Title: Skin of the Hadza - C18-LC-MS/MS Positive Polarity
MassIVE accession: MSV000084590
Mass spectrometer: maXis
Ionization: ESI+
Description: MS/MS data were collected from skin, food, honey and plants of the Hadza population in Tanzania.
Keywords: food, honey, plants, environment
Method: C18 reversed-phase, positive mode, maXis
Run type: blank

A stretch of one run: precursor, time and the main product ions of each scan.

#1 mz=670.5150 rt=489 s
strong (>30%): 670.509 167.047
medium (5-30%): 269.861 329.239 436.944 602.395 268.814 89.058 338.806 420.900 284.269 311.216 313.296 345.769 667.599 316.970 322.063 394.207

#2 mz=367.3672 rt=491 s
strong (>30%): 365.357 111.124 218.000 115.080 171.142 124.112 182.187 254.148 189.166 309.245 255.097 162.999 349.308 112.111 199.964 184.890 219.088 172.096

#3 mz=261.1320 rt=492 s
strong (>30%): 261.135
medium (5-30%): 122.105 183.090 254.856 154.972 142.087 243.877 225.186 165.993 147.989 243.061 259.056
weak (<5%): 172.098 228.185

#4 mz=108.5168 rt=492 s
strong (>30%): 108.078
medium (5-30%): 108.525 108.888

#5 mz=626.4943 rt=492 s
strong (>30%): 626.498 623.217 505.735 624.394 293.109 227.237 342.773 278.920 296.861 420.800 617.443 197.061 339.211 360.284 123.946 311.013 563.800 144.111

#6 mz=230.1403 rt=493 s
strong (>30%): 230.139 183.151 83.015
medium (5-30%): 184.902 190.908 189.121 203.122 148.093 118.087
weak (<5%): 133.109 202.824 208.113

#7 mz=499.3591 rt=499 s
strong (>30%): 499.364
medium (5-30%): 333.170 480.364 345.227 475.245 389.318 252.881 414.258 124.083 161.133 272.026 183.046 423.945 495.117 114.089 167.041 332.996 200.866

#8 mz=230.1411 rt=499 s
strong (>30%): 230.140 150.086 184.896 189.121 172.096 175.113 160.966 190.902 164.966 191.023 155.106 93.055
medium (5-30%): 154.151 158.081 228.124 82.943
weak (<5%): 193.175

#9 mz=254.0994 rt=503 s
strong (>30%): 172.095
medium (5-30%): 107.950 87.045 95.081 173.100 254.099 169.010 214.104 156.995 184.887 159.986 210.220 239.148 183.950 195.050 140.041 213.101 207.124

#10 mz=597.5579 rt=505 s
strong (>30%): 597.562
medium (5-30%): 396.216 140.044 595.911 472.807 481.248 438.192 235.083 576.204 144.074 229.170 256.125 308.261 417.935 465.207 210.110 595.986 180.181

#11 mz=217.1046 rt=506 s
strong (>30%): 217.104
medium (5-30%): 80.948 174.957 174.100 183.137 115.923 194.961 197.996 189.123 114.091 176.103 158.146
weak (<5%): 135.926 175.133 213.987

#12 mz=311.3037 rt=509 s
strong (>30%): 311.307 127.097 79.980 267.877 214.985 226.143 114.095 101.068 131.086 265.021 249.216 172.018 294.207 150.049 107.966 254.099 268.114 256.045

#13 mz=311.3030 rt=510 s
strong (>30%): 311.305 183.051 169.139 87.054 106.061 299.131 173.113 292.314 183.104 198.069 309.127 211.094 265.251 236.233 269.105 266.142
medium (5-30%): 268.075 253.234

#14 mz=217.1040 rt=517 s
strong (>30%): 217.103 90.976
medium (5-30%): 82.939 101.060 158.957 177.085 145.071 152.145

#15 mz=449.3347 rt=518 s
strong (>30%): 434.417 237.957 245.091 140.145 320.859 288.854 270.983 393.253 406.347 242.846 101.100 268.955 430.337 133.083 223.113 218.915 405.931 409.355

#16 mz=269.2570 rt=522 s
strong (>30%): 269.258
medium (5-30%): 228.752 95.083 132.978 195.117 255.979 226.245 186.117 201.116 125.130 130.059 172.094 189.996 167.048 251.151 101.060 170.188 267.324

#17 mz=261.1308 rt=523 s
strong (>30%): 261.130
medium (5-30%): 196.976 186.114 237.889 217.195 201.077 174.101 200.105 259.160 114.908
weak (<5%): 133.134 134.108 202.152

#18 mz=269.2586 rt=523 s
strong (>30%): 186.108 269.259 165.014 229.227 113.028 155.978 184.884 135.005
medium (5-30%): 172.105 184.134 153.155 111.051 200.015 247.228 225.104 123.121 267.269 167.115

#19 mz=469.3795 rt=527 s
strong (>30%): 469.380
medium (5-30%): 260.134 423.044 467.423 446.825 312.056 429.389 337.311 329.185 385.185 196.101 400.334 134.115 147.066 467.388 388.313 467.332 467.487

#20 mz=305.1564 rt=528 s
strong (>30%): 305.158 107.962 136.071 154.057 207.122 81.995 131.079 222.175 280.908 303.092
medium (5-30%): 299.909 80.945 220.069 220.932 249.129 244.136 293.001 82.944

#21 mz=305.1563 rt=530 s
strong (>30%): 305.156
medium (5-30%): 199.176 239.090 234.888 262.155 238.930 261.126 303.161 240.139 258.124
weak (<5%): 160.089 109.097 270.336

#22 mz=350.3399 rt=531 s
strong (>30%): 350.341
medium (5-30%): 308.345 321.315
weak (<5%): 226.975 126.137 274.257 219.213 85.100 227.194 195.185 246.915 267.246 180.876 284.809 293.263 125.128 220.841 275.252

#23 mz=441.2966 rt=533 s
strong (>30%): 441.301 421.418 315.306 211.034
medium (5-30%): 381.068 191.138 240.226 439.505 268.848 350.347 314.777 336.264 356.871 377.382 401.354 327.823 217.157 143.869

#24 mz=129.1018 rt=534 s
strong (>30%): 129.102
medium (5-30%): 128.082 129.125 129.061
weak (<5%): 129.156

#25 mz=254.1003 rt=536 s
strong (>30%): 254.099 172.096 140.041 184.898 131.070 173.103 195.100 225.874 215.975 143.117
medium (5-30%): 239.145 139.146 224.201 184.977 237.136 125.034 180.072

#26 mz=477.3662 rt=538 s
strong (>30%): 460.413 208.899 235.171 239.115 270.984 345.182 242.892 242.926 348.106 407.334 475.439 324.742 129.104 435.260 347.120 403.767 387.335 212.118

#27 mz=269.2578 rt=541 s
strong (>30%): 269.259
medium (5-30%): 186.111 187.116 203.050 226.248 211.133 196.171 90.978 212.118 104.993 228.962 81.066 129.100 226.149

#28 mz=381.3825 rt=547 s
strong (>30%): 381.381 86.105 338.340 379.270 167.181
medium (5-30%): 128.108 175.955 115.053 179.174 215.050 364.314 305.284 350.276 120.990 188.075 239.176 320.334 190.101

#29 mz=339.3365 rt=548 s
strong (>30%): 339.336
medium (5-30%): 337.322 83.084 271.125 102.096 144.134 253.194 109.097 289.047 114.087 159.082 233.185 97.099 282.092 172.136 210.128 337.016 186.885

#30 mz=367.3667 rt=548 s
strong (>30%): 367.368
medium (5-30%): 113.138 240.269 268.853 365.342 303.231 347.054 128.106 141.126 252.874 256.272 295.296 329.211 302.214 306.320 97.101 153.101 351.349
